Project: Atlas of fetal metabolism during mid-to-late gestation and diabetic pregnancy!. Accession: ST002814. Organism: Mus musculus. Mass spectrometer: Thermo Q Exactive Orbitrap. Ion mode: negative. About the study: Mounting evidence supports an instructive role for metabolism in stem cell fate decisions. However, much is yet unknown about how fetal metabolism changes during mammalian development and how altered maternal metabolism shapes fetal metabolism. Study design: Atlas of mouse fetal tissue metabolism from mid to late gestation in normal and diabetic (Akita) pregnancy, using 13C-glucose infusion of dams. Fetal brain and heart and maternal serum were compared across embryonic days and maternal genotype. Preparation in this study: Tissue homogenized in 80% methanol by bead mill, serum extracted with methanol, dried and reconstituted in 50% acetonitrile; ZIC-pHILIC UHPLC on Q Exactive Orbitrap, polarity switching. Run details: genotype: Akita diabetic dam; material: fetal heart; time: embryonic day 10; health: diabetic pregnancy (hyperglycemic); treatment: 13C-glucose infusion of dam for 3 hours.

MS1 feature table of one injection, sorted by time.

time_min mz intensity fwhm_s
1.95 145.086 8.8e5 9
1.95 311.078 8.3e5 14
1.95 240.124 8.0e5 9
1.95 200.129 7.9e5 30
1.95 173.118 7.7e5 17
1.95 154.086 7.3e5 20
1.95 213.160 7.3e5 11
1.95 164.977 7.1e5 11
1.95 187.097 6.9e5 17
1.95 228.161 5.8e5 8
1.95 242.140 5.5e5 14
1.95 255.191 5.2e5 14
1.95 257.176 4.7e5 22
1.95 113.060 4.4e5 22
1.95 185.081 4.3e5 17
1.95 201.113 4.1e5 14
1.99 135.044 1.9e7 26
1.99 115.075 1.3e7 11
1.99 299.114 1.7e6 15
1.99 633.318 7.6e5 9
1.99 283.119 7.4e5 14
1.99 243.160 5.9e5 14
1.99 259.113 4.9e5 9
1.99 338.138 4.4e5 14
1.99 236.093 3.9e5 9
2.04 112.985 1.3e6 18
2.09 103.039 9.7e5 32
2.09 137.023 4.5e5 24
2.13 171.011 1.0e6 24
2.13 665.302 9.9e5 21
2.13 172.991 6.0e5 18
2.13 131.070 4.1e5 48
2.19 149.000 8.2e6 24
2.19 179.011 1.1e6 24
2.19 91.021 5.9e5 24
2.24 101.060 2.1e6 49
2.24 115.039 6.7e5 37
2.33 120.992 2.3e6 12
2.43 121.028 6.5e8 40
2.43 122.032 5.1e7 40
2.43 186.113 1.6e6 62
2.48 121.024 4.3e6 28
2.48 120.993 4.1e6 34
2.48 77.038 1.8e6 31
2.48 121.037 1.7e6 34
2.48 121.019 1.4e6 27
2.48 121.023 1.4e6 27
2.53 121.042 5.5e6 18
2.53 121.012 4.1e6 18
2.53 121.033 3.9e6 40
2.53 121.032 3.5e6 34
2.53 121.010 2.1e6 25
2.53 154.998 4.8e5 22
2.64 121.044 5.1e6 31
2.64 121.017 2.1e6 25
2.64 209.068 5.6e5 47
2.70 117.055 1.2e6 47
2.70 121.036 1.1e6 37
2.74 121.014 5.4e6 31
2.74 121.064 3.6e6 37
2.74 120.995 1.1e6 34
2.74 194.012 4.5e5 35
2.80 208.064 7.6e6 47
2.80 121.020 1.4e6 37
2.85 87.044 1.4e6 47
2.90 222.044 4.1e5 44
2.96 137.035 4.0e5 44
3.01 85.028 4.3e5 44
3.06 121.047 8.0e5 19
3.11 133.991 1.9e6 32
3.11 120.994 9.2e5 19
3.11 217.003 7.9e5 50
3.11 162.076 7.8e5 35
3.11 136.998 6.4e5 22
3.22 103.039 3.9e6 16
3.27 111.019 9.5e5 41
3.53 87.008 1.3e6 35
3.58 218.103 8.7e6 57
3.64 134.046 9.2e5 41
3.64 73.028 4.9e5 38
3.64 437.214 3.9e5 45
3.69 194.049 7.4e5 29
3.80 103.039 6.4e6 32
3.80 110.975 7.4e5 26
3.80 208.119 7.3e5 41
3.90 166.017 2.5e6 38
3.90 130.050 5.7e5 48
3.96 89.023 6.7e5 10
4.01 104.042 6.2e5 38
4.01 196.028 4.9e5 41
4.06 181.050 8.4e5 38
4.12 164.071 5.1e6 28
4.12 92.033 4.7e6 9
4.12 90.027 2.8e6 9
4.12 148.061 1.2e6 35
4.12 82.953 8.0e5 19
4.17 178.017 1.5e6 38
4.22 135.065 4.1e6 35
4.22 89.001 4.8e5 9
4.22 215.129 4.8e5 63
4.27 92.033 1.5e7 13
4.27 89.045 1.1e6 19
4.27 89.014 1.0e6 19
4.27 89.032 8.7e5 13
4.27 160.061 6.7e5 44
4.27 91.039 5.6e5 28
4.27 183.042 4.5e5 44
4.32 89.023 1.1e8 25
4.32 90.027 8.6e6 35
4.32 166.054 3.4e6 225
4.38 89.033 7.6e5 35
4.38 89.012 4.2e5 25
4.43 187.041 3.1e6 22
4.43 360.072 1.1e6 38
4.43 89.014 1.0e6 22
4.43 186.045 7.3e5 22
4.43 221.012 7.1e5 13
4.43 190.051 7.0e5 25
4.43 89.034 5.1e5 22
4.48 210.044 1.2e6 25
4.59 89.023 7.6e7 16
4.59 92.033 1.4e7 25
4.59 130.086 9.9e6 38
4.59 94.979 2.8e6 110
4.59 152.001 2.2e6 19
4.69 128.034 3.9e6 38
4.80 217.083 5.1e5 32
4.85 146.965 1.8e6 22
4.85 178.072 8.2e5 35
4.90 155.009 1.0e6 35
4.90 116.071 7.0e5 35
4.90 111.019 4.0e5 29
5.01 148.043 1.7e6 25
5.06 144.029 5.7e5 25
5.11 139.014 6.9e5 25
5.17 146.045 3.2e6 25
5.17 203.082 1.4e6 28
5.33 124.990 1.6e6 22
5.43 421.065 7.0e5 31
5.43 325.037 4.7e5 19
5.43 303.012 4.2e5 38
5.48 199.037 5.2e7 31
5.48 399.083 2.0e7 25
5.48 407.069 6.8e5 25
5.48 621.110 4.8e5 22
5.54 199.006 4.1e5 22
5.59 391.065 1.3e6 19
5.59 221.019 5.7e5 41
5.59 410.126 4.6e5 38
5.64 116.071 6.4e6 25
5.64 191.019 4.3e6 35
5.64 129.018 1.7e6 35
5.64 128.996 5.8e5 322
5.69 433.123 4.4e5 22
5.80 373.003 1.2e6 25
5.80 152.995 6.3e5 28
5.85 376.119 2.1e6 28
5.85 187.097 1.3e6 28
5.90 124.006 8.9e5 28
5.96 114.055 7.2e6 25
6.01 192.087 5.4e5 25
6.06 149.045 7.2e5 25
6.06 105.018 5.0e5 25
6.06 202.048 3.9e5 23
6.16 120.066 5.3e6 23
6.16 180.066 4.7e6 26
6.22 94.980 2.7e6 480
6.22 170.996 5.2e5 35
6.27 222.098 1.9e6 26
6.27 179.056 1.2e6 32
6.27 264.090 5.2e5 20
6.33 101.023 1.3e6 26
6.38 236.078 4.8e5 23
6.38 164.038 4.8e5 19
6.44 116.034 2.0e6 23
6.44 173.092 8.1e5 23
6.49 287.052 9.7e5 26
6.49 172.957 4.6e5 51
6.49 372.115 4.2e5 19
6.54 163.024 1.3e6 32
6.54 133.013 7.3e5 35
6.60 173.081 7.6e5 23
6.65 272.055 9.3e5 29
6.65 197.022 9.1e5 20
6.65 316.004 6.1e5 16
6.65 80.916 5.0e5 10
6.65 78.918 4.7e5 10
6.71 181.071 1.0e6 28
6.76 98.966 3.7e6 10
6.76 260.998 1.3e6 16
6.76 254.882 5.0e5 19
6.76 252.884 4.6e5 19
6.81 135.029 1.8e7 42
6.81 362.046 2.8e6 22
6.81 282.120 2.3e6 28
6.81 80.916 9.7e5 31
6.81 305.045 8.5e5 22
6.81 167.020 8.1e5 25
6.81 201.076 4.5e5 19
6.86 217.048 1.1e7 15
